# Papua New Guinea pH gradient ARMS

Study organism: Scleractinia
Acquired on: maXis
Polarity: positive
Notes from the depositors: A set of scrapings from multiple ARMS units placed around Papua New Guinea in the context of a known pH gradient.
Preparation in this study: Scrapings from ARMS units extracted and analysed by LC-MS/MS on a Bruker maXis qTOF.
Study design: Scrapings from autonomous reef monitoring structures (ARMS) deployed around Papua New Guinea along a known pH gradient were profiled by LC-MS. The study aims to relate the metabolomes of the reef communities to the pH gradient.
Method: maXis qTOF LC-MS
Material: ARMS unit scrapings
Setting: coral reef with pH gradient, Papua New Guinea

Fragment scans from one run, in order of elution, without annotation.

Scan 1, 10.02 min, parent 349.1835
strong (>30%): 129.0809 283.1190

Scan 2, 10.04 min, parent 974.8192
strong (>30%): 227.0583 363.1043 431.1226 499.1370 567.1579 635.1617 703.2101
medium (5-30%): 159.0390 217.0230 266.0933 295.0815 432.1286 435.0926 489.1245 635.1974 694.2039 818.9767 839.2016

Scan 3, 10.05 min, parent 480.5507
strong (>30%): 108.0160 135.1128 209.0276 217.0288 226.9792 265.2237 285.2401 313.2455 321.0124 350.0598 365.3444 423.5072 442.5066 451.1283 476.7273 478.3237 478.6676 478.7592

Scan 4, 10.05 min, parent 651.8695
strong (>30%): 227.0587
medium (5-30%): 108.0193 135.0642 159.0367 201.0462 203.1523 243.0433 244.0589 245.0434 251.0787 266.0965 295.0835 336.3675 337.0849 337.1127 402.1534 473.1152 649.7765

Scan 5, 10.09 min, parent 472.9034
strong (>30%): 200.9529
medium (5-30%): 129.9853 135.0012 153.0438 158.9631 197.9758 200.7888 226.9543 242.9201 266.9717 268.9426 311.9215 319.2194 336.9209 408.7505 471.1769 471.3167 471.3600

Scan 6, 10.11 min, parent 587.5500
strong (>30%): 226.9525 587.5467
medium (5-30%): 76.0109 90.9828 158.9529 158.9705 200.9619 262.8303 295.3013 304.9653 336.9290 354.9023 362.9255 381.3014 385.1783 498.8860 523.3881 584.3999

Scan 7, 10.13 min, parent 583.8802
strong (>30%): 226.9508
medium (5-30%): 107.9667 175.0300 175.9522 227.9635 243.0863 249.1549 258.9317 295.1480 308.8918 310.9308 319.8905 320.1754 393.2474 420.9053 454.4915 580.3571 581.3787

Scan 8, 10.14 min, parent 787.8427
strong (>30%): 226.9539 294.9382 310.9303 362.9269 379.9176 430.9188 446.8960 447.9027
medium (5-30%): 158.9668 242.9126 243.9501 270.9687 312.9132 336.9294 378.9075 505.9037 516.7764 524.8471

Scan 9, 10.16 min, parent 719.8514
strong (>30%): 226.9514 310.9279 362.9254 378.9082 514.8848
medium (5-30%): 242.9424 243.9419 265.9661 311.9254 363.9210 365.1411 367.9069 379.9223 514.3147 540.8923 582.8781 649.4819 703.3114

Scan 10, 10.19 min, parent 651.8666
strong (>30%): 158.9662 226.9550
medium (5-30%): 106.9517 174.9539 200.9697 239.9689 278.1379 294.9432 298.9110 310.9171 311.9322 319.6774 352.9079 362.9343 378.9156 426.8676 520.9612 649.5066

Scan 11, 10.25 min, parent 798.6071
strong (>30%): 226.9488 798.6064
medium (5-30%): 158.9574 184.0712 285.9165 294.9379 319.1489 336.9336 362.9247 376.3501 388.8808 439.4937 446.8885 456.8267 456.9235 457.2383 676.8536 796.7397

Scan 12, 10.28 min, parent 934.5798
strong (>30%): 798.6040 799.6148 800.6147
medium (5-30%): 158.9634 174.9397 226.9498 407.0152 430.9151 430.9620 456.8327 540.8820 559.7333 592.8061 597.9372 598.8622 788.8585 801.5972 803.1967

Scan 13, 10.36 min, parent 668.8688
strong (>30%): 226.9504 430.9115 498.8998 498.9309
medium (5-30%): 158.9617 265.9615 294.9426 326.9084 362.9319 393.8906 431.9079 434.8766 444.8942 462.8645 530.8684 566.9017 572.9156 601.3556

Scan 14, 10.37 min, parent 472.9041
strong (>30%): 200.9520 226.9509
medium (5-30%): 134.9974 155.9613 158.9606 201.2500 201.9536 268.0117 268.9297 273.1941 281.1692 286.0288 336.9214 339.1619 426.1802 439.2703 443.1538 471.3205

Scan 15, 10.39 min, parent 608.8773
strong (>30%): 200.9523
medium (5-30%): 129.9832 158.9621 174.9352 197.9782 226.9529 237.1498 265.9579 266.9655 268.9445 269.8624 270.9784 294.9599 303.1438 336.9290 362.9223 409.2645 607.3297

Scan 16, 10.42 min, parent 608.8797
strong (>30%): 200.9518 226.9514 265.9624 336.9287 404.9131
medium (5-30%): 158.9614 202.9593 249.1686 256.1151 271.9855 284.2953 312.0095 333.9563 340.1309 383.1939 388.8636 395.4848 472.8951

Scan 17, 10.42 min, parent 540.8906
strong (>30%): 200.9525
medium (5-30%): 90.9786 107.9688 129.9908 130.9905 157.0821 158.9644 160.9695 197.9803 217.1221 221.9779 226.9515 263.1377 268.1035 270.9722 336.9233 492.2685 539.3588

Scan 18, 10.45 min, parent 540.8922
strong (>30%): 158.9620 200.9522 226.9484
medium (5-30%): 129.9898 134.9994 200.9870 201.9446 211.0961 230.9290 243.9464 265.9659 291.2654 299.9117 336.9208 337.2067 376.8141 403.1703 521.2994

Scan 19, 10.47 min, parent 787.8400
strong (>30%): 158.9663 226.9523 294.9364 362.9268 447.9026
medium (5-30%): 125.1034 217.0917 243.9324 250.1169 311.9335 336.9171 378.9172 393.3089 401.9243 469.9178 472.8820 513.7565 517.9033

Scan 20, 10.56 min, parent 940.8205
strong (>30%): 226.9507 362.9283 430.9161
medium (5-30%): 174.9501 265.9618 294.9344 378.9219 423.8766 500.8955 566.8846 579.8506 634.8718 651.8934 671.9178 805.1605 819.8068 838.8712 937.6295

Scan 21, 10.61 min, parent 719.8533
strong (>30%): 226.9527
medium (5-30%): 140.9560 158.9782 174.0099 227.9544 228.9501 242.9209 243.9415 265.9667 267.9728 271.9851 294.9335 336.9286 364.9003 430.8933 498.3072 498.9024 540.8982

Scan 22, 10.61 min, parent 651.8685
strong (>30%): 158.9638 226.9523 265.9613 379.9169
medium (5-30%): 175.0379 197.9772 227.9511 242.9252 243.9429 244.9609 259.9124 310.9274 325.0761 420.3052 423.0310 430.9097 502.8866 648.5119

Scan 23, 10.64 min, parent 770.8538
strong (>30%): 226.9520 362.9292 430.9149
medium (5-30%): 158.9651 227.9557 294.9424 363.9309 416.8774 498.9033
weak (<5%): 447.9185 501.9015 566.8834 704.8633

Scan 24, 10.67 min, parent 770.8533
strong (>30%): 226.9520 362.9273 430.9138
medium (5-30%): 200.9483 227.9537 228.9570 294.9383 425.1297 498.9030 566.8777 715.5389
weak (<5%): 249.1653 290.9848 301.2033 364.9358 430.7700 499.9457 626.8577

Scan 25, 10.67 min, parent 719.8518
strong (>30%): 226.9528 243.9398
medium (5-30%): 129.9855 200.9441 216.9226 242.9243 294.9419 310.9429 311.9345 336.9194 363.9174 378.9002 379.9036 448.9422 566.8731 595.9562 684.5005 717.5421

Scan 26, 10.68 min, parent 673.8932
strong (>30%): 200.9536 226.9504 265.9644
medium (5-30%): 158.9662 162.0215 197.9730 231.7806 268.9297 281.1262 310.9239 318.1773 336.9277 362.9226 386.3283 404.9142 434.8906 448.9127 670.4471

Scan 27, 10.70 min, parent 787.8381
strong (>30%): 226.9500 362.9242
medium (5-30%): 158.9639 200.9510 242.9267 265.9644 292.2915 294.9291 310.9045 379.9200 380.9157 430.9146 446.9220 447.9021 472.8990 540.9115 634.8818 744.5001

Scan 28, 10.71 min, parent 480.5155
strong (>30%): 480.5122
medium (5-30%): 107.9742 140.9599 216.9152 228.2280 256.2612 267.1898 277.1011 281.1576 284.2912 343.1447 350.9637 368.2473 395.2324 411.1967 423.2412 439.3638 478.7500

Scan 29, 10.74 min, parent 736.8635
strong (>30%): 226.9520 430.9133
medium (5-30%): 119.9988 158.9657 270.9773 271.9675 289.1463 294.9381 294.9655 362.9236 364.9367 447.9201 488.8893 498.9057 566.8981 634.8796 702.8481 703.8768

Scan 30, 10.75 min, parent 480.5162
strong (>30%): 480.5141
medium (5-30%): 102.0946 158.9616 163.0865 197.9764 228.2343 234.1944 256.2665 337.1296 347.2571 360.9633 389.1833 405.2145 426.2568
weak (<5%): 122.9181 162.9391 337.1004 370.6925

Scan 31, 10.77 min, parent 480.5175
strong (>30%): 119.9976 200.9547 227.9554 228.2390 229.2433 230.2387 257.2573 265.9513 336.2013 340.3558 371.1709 394.1651 425.2625 440.2908 478.3197
medium (5-30%): 256.2623 412.1621

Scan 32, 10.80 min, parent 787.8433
strong (>30%): 226.9541 430.9143 447.9080
medium (5-30%): 106.9482 239.9210 265.9586 308.8939 362.9278 379.9127 511.9068 515.9006 537.9346 566.8952 583.8912 584.8981 650.8724 676.8688 719.8569

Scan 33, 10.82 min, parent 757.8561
strong (>30%): 226.9510 336.9269
medium (5-30%): 113.0609 129.9879 200.9517 216.9206 265.9929 283.9464 352.8916 362.9301 404.9163 417.3040 420.8882 430.9224 431.9234 494.5663 619.5052 755.4433

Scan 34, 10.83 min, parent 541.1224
strong (>30%): 200.9519 541.1194
medium (5-30%): 107.9660 129.9901 130.9919 132.9856 135.0014 158.1078 158.9682 226.9494 227.9562 233.0717 267.9811 270.9915 336.9207 337.9190 433.1581 453.3356

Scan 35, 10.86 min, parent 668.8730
strong (>30%): 158.9637 226.9500
medium (5-30%): 200.9477 227.9481 242.9195 265.9607 294.9381 297.2834 362.9237 381.2871 398.2240 421.2606 424.8546 430.9081 460.9077 498.9025 567.8771 611.8691

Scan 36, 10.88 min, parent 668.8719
strong (>30%): 158.9618 226.9486 362.9238 430.9081
medium (5-30%): 202.9486 216.9204 294.9370 311.2894 369.2004 405.9258 407.0734 420.8808 433.2641 467.0851 498.9034 499.8840 566.8817 626.5126

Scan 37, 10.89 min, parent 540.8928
strong (>30%): 129.9842 200.9507
medium (5-30%): 132.9874 158.9599 162.9433 197.9642 226.9531 247.0468 265.1402 265.9605 268.9485 270.9701 299.3036 472.3559 474.8852 538.5167 538.6019 539.3113

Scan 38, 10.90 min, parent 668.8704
strong (>30%): 158.9622 226.9516 362.9265 430.9137
medium (5-30%): 265.9652 268.9563 294.9359 336.9139 363.9276 364.9328 465.2224 498.9133 566.2685 566.8855 599.3929 634.8781 665.4287 665.4904

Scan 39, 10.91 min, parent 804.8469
strong (>30%): 226.9499 430.9085
medium (5-30%): 158.9682 265.9518 294.9414 360.1771 362.9250 365.4082 431.9166 498.8990 499.9030 531.9031 599.3149 600.8506 634.8737 636.8796 702.8695 770.8303

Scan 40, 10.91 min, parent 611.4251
strong (>30%): 200.9535 226.9501 336.9219 543.4382 544.4473
medium (5-30%): 159.9627 201.9585 270.9794 294.9281 299.2637 337.9302 338.9407 339.1129 362.9206 492.3848 500.2412 528.3519 565.4258

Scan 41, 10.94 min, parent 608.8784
strong (>30%): 158.9691 200.9617 226.9632 265.9767 336.9446 362.9474 543.4693
medium (5-30%): 200.9939 266.9748 268.9534 333.9672 401.9508 402.9660 404.9344 430.9213 430.9488 474.9527 475.4534

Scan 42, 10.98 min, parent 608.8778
strong (>30%): 200.9724 226.9734 265.9829 336.9603 362.9599 404.9560 431.9586 472.9526
medium (5-30%): 135.0262 158.9771 167.0838 173.1423 271.0167 336.8662 382.2242 404.3806 430.9251 434.9288

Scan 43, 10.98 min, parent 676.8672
strong (>30%): 226.9704 336.9604 404.9456 472.9540
medium (5-30%): 136.9758 216.9483 265.9919 333.9866 362.9629 379.9397 401.9776 403.9725 405.9430 430.9580 447.9727 474.9874 498.9418 523.2596

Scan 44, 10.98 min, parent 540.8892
strong (>30%): 200.9706
medium (5-30%): 121.1162 130.0008 158.9753 222.9252 226.9769 227.9785 242.9690 243.9721 244.9523 265.9845 270.9957 293.1544 300.0989 313.1779 340.9478 398.9320 465.3491

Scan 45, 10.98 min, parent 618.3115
strong (>30%): 333.0980 521.2717 522.2805 523.2762
medium (5-30%): 200.9709 226.9746 265.9955 276.9628 277.9872 315.0856 317.0928 334.1010 335.1027 362.9558 434.2823 523.3553 524.2728 539.2783

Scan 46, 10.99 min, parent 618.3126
strong (>30%): 521.2245 523.2184
medium (5-30%): 175.0351 226.9529 265.9637 315.0572 318.0553 333.0690 334.0650 335.0699 336.9194 395.0723 404.9194 522.2313 523.2928 524.2289 577.2848 578.2936

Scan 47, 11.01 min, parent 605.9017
strong (>30%): 129.9864 200.9516 226.9501 336.9308
medium (5-30%): 116.0513 158.9634 175.0351 223.0887 228.9559 235.1037 268.9442 362.9255 366.9023 386.7737 420.8762 422.8709 440.3595 538.3041

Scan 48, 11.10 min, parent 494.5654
strong (>30%): 494.5639
medium (5-30%): 158.9621 200.1944 224.9701 226.9468 240.0596 242.2942 242.9296 265.9681 289.1762 291.9716 322.2563 349.1765 372.0226 381.2573 421.3192 427.2509 492.2958

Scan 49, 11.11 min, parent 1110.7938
strong (>30%): 226.9495 430.9095 498.8953 634.8693 702.8563 838.8373
medium (5-30%): 158.9639 294.9321 362.9210 430.9435 541.9042 566.8816 635.4127 635.8817 770.8595 839.8345 906.8330 974.8098

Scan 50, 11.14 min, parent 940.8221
strong (>30%): 158.9609 226.9526 430.9112
medium (5-30%): 242.9207 294.9350 362.9241 440.2619 440.9345 498.9016 566.8842 636.8947 651.8481 677.1749 702.8669 736.8300 802.8073 827.2834 837.8379

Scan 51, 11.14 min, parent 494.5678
strong (>30%): 494.5648
medium (5-30%): 155.9781 158.9617 226.9552 251.0934 274.7973 289.1902 291.8972 354.9050 357.1454 427.2351 440.2786 451.2325 492.2965 492.5438
weak (<5%): 371.1600

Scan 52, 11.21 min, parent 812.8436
strong (>30%): 150.1291 226.9509 430.9089 469.9244 608.8804
medium (5-30%): 151.1299 336.9343 445.4059 472.9098 474.9278 498.9034 537.9048 540.8842 605.8925 634.8689 770.8844 787.5616 810.5136

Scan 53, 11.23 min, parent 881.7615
strong (>30%): 158.9677 226.9502 469.9246 472.9007 881.7557
medium (5-30%): 227.9604 294.9447 359.1842 365.1265 404.9038 430.9136 540.8841 566.8792 599.5143 608.8715 628.8835 650.8571 770.8800

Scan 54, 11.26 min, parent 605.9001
strong (>30%): 200.9506 226.9498 265.9607
medium (5-30%): 120.0024 129.9832 130.9889 159.9668 197.9696 233.1161 235.1228 243.9385 264.1234 294.9329 317.8969 336.9109 405.9133 603.3740 603.4061

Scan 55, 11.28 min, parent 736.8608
strong (>30%): 226.9510 362.9257 430.9118 498.8990 566.8855
medium (5-30%): 150.1287 158.9627 227.9544 268.9602 270.0056 311.1371 351.1851 363.9459 431.9632 465.2407 634.8878 702.8696 707.6796

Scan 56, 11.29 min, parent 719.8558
strong (>30%): 226.9499 242.9278 243.9446 362.9253 378.9026
medium (5-30%): 158.9684 159.9731 200.9505 312.9601 336.9367 362.9670 378.9346 379.9252 393.0412 428.9985 447.9001 469.9287 474.4030

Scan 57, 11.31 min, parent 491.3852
strong (>30%): 491.3858
medium (5-30%): 158.0988 158.9638 172.0466 207.1026 216.9224 218.9145 221.1522 226.9513 230.9239 284.9162 299.9198 358.1423 379.2379 422.3480 489.3113
weak (<5%): 353.2666 393.2870

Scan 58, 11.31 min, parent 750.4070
strong (>30%): 226.9549 709.3824 711.3856
medium (5-30%): 158.9645 242.9220 265.9613 311.0011 336.9303 362.9179 366.2285 381.1549 530.1311 546.2578 628.3883 683.3970 709.2815 710.3890 712.3955

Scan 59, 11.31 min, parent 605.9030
strong (>30%): 158.9639 200.9533 226.9530 265.9639
medium (5-30%): 129.9852 197.9689 235.1285 287.2051 294.9294 298.9108 299.9267 329.1581 336.9220 362.9310 515.4382 524.8564 603.4024 603.6817

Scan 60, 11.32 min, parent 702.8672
strong (>30%): 226.9518
medium (5-30%): 158.9631 227.9548 294.9442 362.9268 363.9348 430.9137 498.9023
weak (<5%): 432.9279

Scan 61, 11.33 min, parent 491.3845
strong (>30%): 491.3837
medium (5-30%): 154.9859 158.9630 172.0574 200.9496 217.0892 269.8718 292.2348 350.2202 375.0823 431.2814 489.2551
weak (<5%): 148.9339 218.9287 226.9516 273.1511 285.1138 489.3748

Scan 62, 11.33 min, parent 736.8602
strong (>30%): 226.9522 294.9364 362.9334 430.9092 498.8969 566.8845
medium (5-30%): 158.9637 227.9601 296.9433 363.9386 410.9122 567.8888 598.8589 601.2136 603.5142 627.3547 634.8815 702.8679

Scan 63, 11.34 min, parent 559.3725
strong (>30%): 491.3822
medium (5-30%): 90.9771 158.9649 200.9578 216.9223 218.9194 226.9473 230.9234 245.1474 285.9175 307.0193 315.1840 352.9031 377.1201 492.3870 531.3862 535.2929 557.4461

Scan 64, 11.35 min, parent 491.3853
strong (>30%): 491.3789
medium (5-30%): 118.0015 133.8732 140.9579 158.9665 159.9729 178.9904 200.9559 216.9276 226.9511 337.1700 359.2791 370.8115 377.3435 380.3378 418.2702 423.2792 489.3693

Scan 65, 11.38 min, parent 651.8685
strong (>30%): 200.9505 226.9503
medium (5-30%): 134.0204 174.9500 201.9441 242.9274 243.9368 266.9688 326.0294 327.2343 354.9008 362.9366 366.8968 397.2372 401.9315 465.2305 492.3886 618.7729

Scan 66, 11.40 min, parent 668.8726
strong (>30%): 158.9627 226.9499 362.9241 430.9130
medium (5-30%): 200.9635 279.9005 281.9385 283.2667 294.9383 306.2715 364.9240 430.4111 464.8990 498.8957 566.8804 570.9648 599.0889 634.8661

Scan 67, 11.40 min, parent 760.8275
strong (>30%): 216.9218 226.9512 294.9498 336.9225 352.8929 362.9272 430.9003
medium (5-30%): 135.0149 158.9632 265.9645 270.9828 285.0112 349.2353 353.9117 367.0409 491.4033 540.9141 728.8284

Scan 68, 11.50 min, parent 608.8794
strong (>30%): 200.9560 226.9517 336.9259 404.9030 430.9167
medium (5-30%): 67.0390 158.9646 159.9710 198.9641 226.9849 242.9283 265.9667 266.9675 270.9731 362.9302 404.9090 447.9042 515.8898

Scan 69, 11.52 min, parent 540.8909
strong (>30%): 200.9517
medium (5-30%): 129.9945 135.0042 136.0006 158.9603 173.0765 178.9884 181.0819 226.9531 242.9365 268.9464 270.9804 326.1534 330.8968 349.2306 473.2689 475.3147 514.9815

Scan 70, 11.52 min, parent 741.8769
strong (>30%): 226.9521 265.9650 336.9287
medium (5-30%): 132.9886 158.9706 200.9520 242.9274 269.1370 297.0313 362.9283 401.9288 404.9151 437.1916 446.9116 489.0584 498.8956 545.4807 711.8007

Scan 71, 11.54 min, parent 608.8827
strong (>30%): 200.9535 226.9517 265.9615 270.9917 336.9261 404.9110
medium (5-30%): 158.9615 227.9523 236.9845 242.9313 268.9384 333.9493 334.9533 337.9280 430.9330 472.8987 515.8978 606.5407

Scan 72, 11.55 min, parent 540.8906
strong (>30%): 200.9529
medium (5-30%): 106.9496 129.9888 130.9949 158.9668 174.9564 201.9567 226.9530 227.0180 227.9636 233.0366 243.9467 265.9601 268.9773 337.1751 362.9188 378.9241 499.3406

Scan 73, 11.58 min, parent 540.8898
strong (>30%): 129.9877 135.0003 200.9511
medium (5-30%): 90.9714 132.9839 158.9728 175.9578 201.9563 226.9558 243.9415 265.9597 267.0578 270.9683 282.2714 294.9356 362.9106 443.2919 493.3011

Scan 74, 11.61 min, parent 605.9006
strong (>30%): 129.9854 200.9529 226.9507 265.9610
medium (5-30%): 158.9634 216.9214 221.0770 228.9731 243.9384 267.0536 295.1465 358.9808 362.9434 364.0969 375.9372 378.9027 509.2056 547.2833
